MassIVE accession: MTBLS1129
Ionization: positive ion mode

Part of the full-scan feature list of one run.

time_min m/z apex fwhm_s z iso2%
4.10 651.973 3.2e4 2 - -
4.10 650.172 2.9e4 2 - -
4.10 642.396 2.8e4 1 - -
4.10 651.774 2.8e4 1 - -
4.10 660.580 2.7e4 1 - -
4.10 555.315 2.7e4 2 - -
4.10 660.780 2.4e4 2 - -
4.10 799.994 2.3e4 1 - -
4.10 652.610 6.3e4 2 - -
4.10 816.249 6.1e4 2 2 -
4.10 815.011 6.0e4 2 2 -
4.10 551.517 5.8e4 2 - -
4.10 827.255 5.4e4 2 2 -
4.10 656.410 5.3e4 2 - -
4.10 541.001 5.0e4 2 - -
4.10 547.019 4.7e4 2 - -
4.10 548.163 4.7e4 2 2 -
4.10 548.334 4.4e4 2 - -
4.10 817.742 4.4e4 2 - -
4.10 551.666 4.3e4 2 3 -
4.10 546.516 3.9e4 2 - -
4.10 662.407 3.7e4 2 - -
4.10 658.578 3.4e4 2 - -
4.10 549.849 3.0e4 2 - -
4.10 553.666 2.9e4 2 - -
4.10 666.210 2.9e4 1 - -
4.10 552.815 2.6e4 1 - -
4.10 831.486 2.4e4 1 - -
4.10 810.998 2.4e4 2 2 -
4.11 662.202 6.0e4 2 - -
4.11 826.013 5.7e4 2 - -
4.11 559.338 5.6e4 1 3 -
4.11 558.841 5.5e4 2 3 -
4.11 667.007 5.5e4 2 - -
4.11 661.415 5.2e4 2 - -
4.11 828.007 4.9e4 1 2 -
4.11 658.794 4.7e4 2 - -
4.11 650.998 4.2e4 1 - -
4.11 667.382 4.1e4 2 - -
4.11 667.587 3.9e4 2 - -
4.11 651.196 3.7e4 1 - -
4.11 667.786 3.5e4 2 - -
4.11 555.841 3.2e4 2 - -
4.11 669.582 2.8e4 1 - -
4.11 556.318 2.5e4 1 - -
4.11 658.378 2.5e4 2 - -
4.11 556.164 2.4e4 1 - -
4.11 680.394 2.4e4 2 - -
4.11 660.201 2.2e4 2 - -
4.11 833.005 2.0e4 1 - -
4.11 559.818 2.0e4 1 - -
4.11 678.192 1.7e4 1 - -
4.12 561.526 6.6e4 1 - -
4.12 562.348 6.6e4 1 - -
4.12 563.012 5.9e4 2 - -
4.12 837.021 5.7e4 2 2 -
4.12 563.174 5.6e4 2 - -
4.12 670.220 5.1e4 2 - -
4.12 561.351 5.0e4 2 - -
4.12 671.009 4.9e4 2 - -
4.12 560.166 4.9e4 2 2 -
4.12 838.263 4.8e4 2 - -
4.12 659.802 4.3e4 2 - -
4.12 679.415 4.2e4 7 - -
4.12 561.183 4.1e4 2 - -
4.12 562.525 4.1e4 1 - -
4.12 671.208 3.7e4 2 - -
4.12 676.393 3.7e4 2 - -
4.12 654.604 3.5e4 1 - -
4.12 828.740 3.5e4 2 - -
4.12 563.667 3.5e4 2 - -
4.12 562.669 3.4e4 2 - -
4.12 679.595 2.9e4 2 - -
4.12 678.388 2.6e4 1 - -
4.12 582.857 2.4e4 2 - -
4.12 687.395 2.2e4 2 - -
4.12 679.027 6.0e4 2 - -
4.12 678.823 5.3e4 2 - -
4.12 568.531 4.9e4 2 2 -
4.12 682.847 4.9e4 2 - -
4.12 570.174 4.9e4 2 2 -
4.12 571.884 4.8e4 2 - -
4.12 848.030 4.6e4 2 2 -
4.12 849.268 4.5e4 2 2 -
4.12 674.043 4.4e4 2 - -
4.12 575.183 4.4e4 2 - -
4.12 569.176 4.3e4 2 - -
4.12 679.814 4.2e4 2 - -
4.12 577.328 3.1e4 2 - -
4.12 556.020 3.1e4 2 - -
4.12 568.172 2.9e4 1 - -
4.12 668.605 2.9e4 2 - -
4.12 567.172 2.8e4 1 - -
4.12 839.992 2.7e4 2 - -
4.12 626.378 2.4e4 1 - -
4.12 570.031 2.4e4 2 - -
4.12 850.503 2.4e4 1 - -
4.12 567.323 2.3e4 1 - -
4.12 687.195 2.1e4 2 - -
4.13 683.620 6.6e4 2 - -
4.13 581.350 5.7e4 2 3 -
4.13 693.422 5.4e4 2 - -
4.13 687.827 5.0e4 2 - -
4.13 860.276 4.8e4 2 2 -
4.13 688.622 3.8e4 1 - -
4.13 560.342 3.8e4 5 3 -
4.13 850.019 3.7e4 2 - -
4.13 584.835 3.7e4 2 - -
4.13 685.395 3.7e4 2 - -
4.13 859.032 3.6e4 2 - -
4.13 850.758 3.6e4 1 - -
4.13 590.190 3.5e4 2 - -
4.13 685.197 3.5e4 2 - -
4.13 861.025 3.4e4 2 - -
4.13 767.471 2.9e4 8 - -
4.13 688.398 2.7e4 1 - -
4.13 686.998 1.8e4 1 - -
4.13 699.643 6.6e4 2 - -
4.13 584.539 5.9e4 2 - -
4.13 588.859 5.2e4 2 3 -
4.13 584.686 4.2e4 2 3 -
4.13 265.163 4.1e4 5 - -
4.13 697.426 4.0e4 1 - -
4.13 243.152 3.9e4 7 - -
4.13 870.036 3.7e4 2 2 -
4.13 571.175 3.5e4 2 - -
4.13 701.431 3.3e4 2 - -
4.13 577.536 3.3e4 2 - -
4.13 693.799 2.5e4 1 - -
4.13 702.406 2.4e4 2 - -
4.14 701.233 6.7e4 2 - -
4.14 710.040 6.4e4 2 - -
4.14 708.442 6.4e4 2 - -
4.14 871.531 5.4e4 2 2 -
4.14 696.433 5.1e4 2 - -
4.14 591.186 5.0e4 3 - -
4.14 582.179 4.9e4 2 2 -
4.14 597.692 3.9e4 2 - -
4.14 871.286 3.7e4 2 2 -
4.14 577.858 3.7e4 2 - -
4.14 599.343 3.6e4 2 - -
4.14 589.337 3.6e4 1 - -
4.14 503.307 3.1e4 7 - -
4.14 702.606 2.9e4 1 - -
4.14 199.124 2.4e4 7 - -
4.14 689.397 2.3e4 1 - -
4.14 593.378 6.7e4 2 - -
4.14 594.868 6.2e4 2 - -
4.14 892.303 6.2e4 2 2 -
4.14 881.295 6.1e4 2 2 -
4.14 710.434 5.7e4 2 - -
4.14 882.536 5.6e4 2 - -
4.14 717.249 5.5e4 2 - -
4.14 590.547 5.4e4 2 - -
4.14 592.362 5.3e4 1 3 -
4.14 592.189 5.2e4 2 3 -
4.14 892.559 5.0e4 2 - -
4.14 893.794 4.8e4 2 - -
4.14 221.138 4.5e4 6 - -
4.14 585.687 4.5e4 2 - -
4.14 593.188 3.8e4 2 - -
4.14 714.042 3.6e4 1 - -
4.14 881.046 3.4e4 1 - -
4.14 711.409 3.3e4 2 - -
4.14 596.342 3.3e4 2 2 -
4.14 714.239 3.3e4 1 - -
4.14 711.032 3.0e4 1 - -
4.14 309.192 2.9e4 7 - -
4.14 494.303 2.2e4 3 - -
4.15 718.843 6.4e4 2 1 -
4.15 717.853 6.0e4 2 - -
4.15 603.367 5.2e4 2 3 -
4.15 893.546 5.2e4 2 - -
4.15 601.379 4.9e4 2 - -
4.15 610.536 4.8e4 2 - -
4.15 904.552 4.3e4 2 2 -
4.15 719.236 4.0e4 2 - -
4.15 582.363 4.0e4 1 - -
4.15 606.696 3.5e4 1 - -
4.15 612.205 3.3e4 2 - -
4.15 133.085 3.0e4 7 - -
4.15 723.445 2.9e4 3 - -
4.15 892.050 2.8e4 1 - -
4.15 606.846 2.6e4 1 - -
4.15 604.847 2.3e4 1 - -
4.15 516.314 2.0e4 2 - -
4.15 899.548 2.0e4 1 - -
4.15 735.848 6.2e4 2 - -
4.15 726.662 5.8e4 2 - -
4.15 612.882 5.7e4 2 - -
4.15 737.045 5.3e4 2 - -
4.15 607.195 5.2e4 2 2 -
4.15 903.308 5.2e4 2 2 -
4.15 903.566 4.9e4 2 - -
4.15 613.198 4.8e4 2 - -
4.15 604.192 4.4e4 2 2 -
4.15 728.044 4.0e4 2 - -
4.15 904.800 4.0e4 2 - -
4.15 726.055 3.9e4 2 - -
4.15 600.046 3.5e4 2 - -
4.15 177.111 3.4e4 8 - -
4.15 604.367 3.4e4 2 3 -
4.15 915.802 3.3e4 2 - -
4.15 525.324 2.9e4 2 - -
4.15 731.649 2.3e4 1 - -
4.15 626.566 2.0e4 2 - -
4.16 620.063 6.6e4 2 2 -
4.16 620.219 6.4e4 3 2 -
4.16 618.207 6.2e4 2 2 -
4.16 736.453 6.1e4 3 - -
4.16 737.248 5.6e4 2 - -
4.16 735.460 5.3e4 2 - -
4.16 615.386 5.1e4 2 2 -
4.16 914.320 4.9e4 2 - -
4.16 612.560 4.5e4 2 2 -
4.16 734.861 4.3e4 2 - -
4.16 914.573 4.1e4 2 - -
4.16 613.373 4.1e4 2 3 -
4.16 614.708 3.8e4 2 - -
4.16 915.554 3.6e4 2 - -
4.16 614.198 3.4e4 2 - -
4.16 615.202 3.2e4 1 - -
4.16 926.819 3.2e4 2 - -
4.16 613.874 2.8e4 1 - -
4.16 624.883 6.2e4 2 3 -
4.16 620.880 5.4e4 2 3 -
4.16 627.566 5.4e4 2 1 -
4.16 744.661 5.3e4 2 - -
4.16 543.479 5.1e4 2 1 -
4.16 614.557 5.0e4 2 - -
4.16 621.707 4.8e4 2 - -
4.16 744.265 4.7e4 2 - -
4.16 754.067 4.7e4 2 - -
4.16 745.257 4.6e4 2 - -
4.16 544.900 4.4e4 1 - -
4.16 746.053 4.4e4 1 - -
4.16 634.889 4.2e4 3 - -
4.16 619.208 4.0e4 2 2 -
4.16 625.709 3.9e4 2 2 -
4.16 532.324 3.9e4 1 - -
4.16 617.703 3.8e4 2 3 -
4.16 925.828 3.8e4 1 - -
4.16 538.757 3.7e4 2 - -
4.16 534.756 3.6e4 1 - -
4.16 745.651 3.3e4 1 - -
4.16 619.060 3.0e4 2 - -
4.16 740.457 2.6e4 2 - -
4.16 746.834 2.3e4 1 - -
4.16 629.708 2.0e4 1 - -
4.17 752.874 6.0e4 2 - -
4.17 549.774 6.0e4 2 - -
4.17 752.673 5.9e4 2 - -
4.17 762.670 5.8e4 2 - -
4.17 637.922 5.8e4 3 - -
4.17 550.627 5.6e4 2 - -
4.17 761.681 5.4e4 2 - -
4.17 753.466 4.9e4 2 - -
4.17 627.390 4.8e4 2 - -
4.17 537.909 4.3e4 2 - -
4.17 549.631 4.1e4 2 - -
4.17 753.074 4.1e4 1 - -
4.17 754.656 4.0e4 1 - -
4.17 627.212 3.7e4 2 - -
4.17 538.612 3.7e4 2 - -
4.17 937.819 3.7e4 2 - -
4.17 936.332 3.7e4 2 - -
4.17 752.468 3.6e4 2 - -
4.17 543.916 3.5e4 1 - -
4.17 537.193 3.5e4 2 - -
4.17 538.328 3.3e4 6 - -
4.17 547.621 3.2e4 1 - -
4.17 626.386 3.1e4 3 3 -
4.17 634.216 2.9e4 1 - -
4.17 762.467 6.4e4 2 1 -
4.17 549.918 6.2e4 2 - -
4.17 550.483 5.8e4 2 - -
4.17 631.570 5.8e4 2 - -
4.17 761.479 5.6e4 2 - -
4.17 635.391 5.4e4 4 3 -
4.17 771.473 5.4e4 2 - -
4.17 634.731 5.2e4 1 - -
4.17 640.218 4.9e4 2 1 -
4.17 550.772 4.6e4 2 - -
4.17 636.568 4.6e4 1 - -
4.17 642.229 4.2e4 2 - -
4.17 550.069 4.2e4 2 - -
4.17 640.050 4.1e4 2 - -
4.17 543.631 3.8e4 2 - -
4.17 635.215 3.8e4 2 3 -
4.17 761.879 3.8e4 2 - -
4.17 549.073 3.6e4 2 - -
4.17 643.223 3.5e4 2 2 -
4.17 947.592 3.4e4 2 - -
4.17 557.478 3.3e4 2 - -
4.17 948.576 3.3e4 2 - -
4.17 557.340 3.2e4 1 - -
4.17 947.334 3.2e4 2 - -
4.17 644.076 3.0e4 2 - -
4.17 948.830 3.0e4 1 - -
4.17 541.914 2.8e4 1 - -
4.17 641.718 2.6e4 1 - -
4.17 548.921 2.6e4 1 - -
4.17 633.567 2.5e4 2 - -
4.17 551.339 2.4e4 2 - -
4.17 542.916 2.1e4 2 - -
4.17 557.199 2.1e4 2 - -
4.17 641.073 2.1e4 1 - -
4.18 556.772 6.1e4 2 - -
4.18 771.276 5.7e4 2 - -
4.18 653.728 5.7e4 2 3 -
4.18 653.897 5.7e4 2 3 -
4.18 652.413 5.6e4 3 3 -
4.18 563.063 5.6e4 2 - -
4.18 652.906 5.5e4 2 2 -
4.18 562.495 5.1e4 2 - -
4.18 642.073 5.1e4 2 - -
4.18 556.202 4.7e4 2 - -
4.18 770.284 4.7e4 2 - -
4.18 780.276 4.5e4 2 1 -
4.18 556.627 4.5e4 2 - -
4.18 646.394 4.3e4 2 2 -
4.18 555.923 4.2e4 2 - -
4.18 559.915 4.2e4 2 - -
4.18 562.924 4.0e4 2 - -
4.18 654.726 4.0e4 2 - -
4.18 656.903 3.9e4 3 - -
4.18 561.930 3.8e4 2 - -
4.18 553.628 3.8e4 2 - -
4.18 551.051 3.7e4 2 - -
4.18 557.621 3.7e4 2 - -
4.18 772.267 3.6e4 2 - -
4.18 556.348 3.5e4 2 - -
4.18 563.915 3.5e4 2 - -
4.18 562.206 3.3e4 2 - -
4.18 560.771 3.3e4 2 - -
4.18 771.679 3.3e4 2 - -
4.18 561.786 3.2e4 2 - -
4.18 780.484 3.2e4 2 - -
4.18 649.737 3.2e4 3 - -
4.18 958.594 3.1e4 2 - -
4.18 770.687 3.1e4 1 - -
4.18 647.373 3.0e4 2 - -
4.18 959.579 3.0e4 1 - -
4.18 560.060 2.9e4 2 - -
4.18 647.080 2.8e4 1 - -
4.18 958.341 2.8e4 1 2 -
4.18 959.833 2.6e4 2 - -
4.18 647.722 2.6e4 2 - -
4.18 564.055 2.2e4 2 - -
4.18 568.644 6.7e4 2 - -
4.18 659.750 6.6e4 2 3 -
4.18 659.587 6.6e4 2 2 -
4.18 661.235 6.5e4 2 2 -
4.18 562.352 6.1e4 2 - -
4.18 563.203 5.8e4 2 - -
4.18 556.920 5.6e4 2 - -
4.18 661.404 5.5e4 2 - -
4.18 568.933 5.1e4 2 - -
4.18 650.226 4.7e4 2 - -
4.18 780.080 4.7e4 2 1 -
4.18 567.933 4.6e4 2 - -
4.18 779.085 4.5e4 2 - -
4.18 562.637 4.4e4 2 - -
4.18 653.581 4.3e4 2 - -
4.18 770.483 4.2e4 2 - -
4.18 649.578 3.9e4 2 - -
4.18 563.769 3.8e4 2 - -
4.18 568.496 3.7e4 2 - -
4.18 562.777 3.7e4 2 - -
4.18 559.776 3.7e4 2 - -
4.18 571.933 3.6e4 2 - -
4.18 659.917 3.5e4 2 3 -
4.18 657.736 3.5e4 2 - -
4.18 569.082 3.4e4 1 - -
4.18 570.062 3.2e4 2 - -
4.18 647.221 3.2e4 2 3 -
4.18 648.394 3.1e4 2 3 -
4.18 789.282 3.1e4 1 - -
4.18 969.601 2.9e4 2 - -
4.18 969.346 2.8e4 2 - -
4.18 568.229 2.8e4 2 - -
4.18 565.782 2.7e4 2 - -
4.18 561.642 2.7e4 1 - -
4.18 571.785 2.6e4 2 - -
4.18 570.203 2.5e4 2 - -
4.18 565.624 2.5e4 2 - -
4.18 567.785 2.4e4 1 - -
4.18 657.229 2.4e4 2 - -
4.18 566.772 2.4e4 2 - -
4.18 970.839 2.4e4 1 - -
4.18 980.603 2.4e4 2 - -
4.18 781.474 2.4e4 2 - -
4.18 658.728 2.1e4 2 - -
4.19 667.092 6.2e4 2 2 -
4.19 575.785 6.2e4 2 - -
4.19 575.639 6.1e4 2 - -
4.19 569.493 4.9e4 2 - -
4.19 788.885 4.3e4 2 - -
4.19 789.085 4.2e4 2 - -
4.19 575.922 3.9e4 1 - -
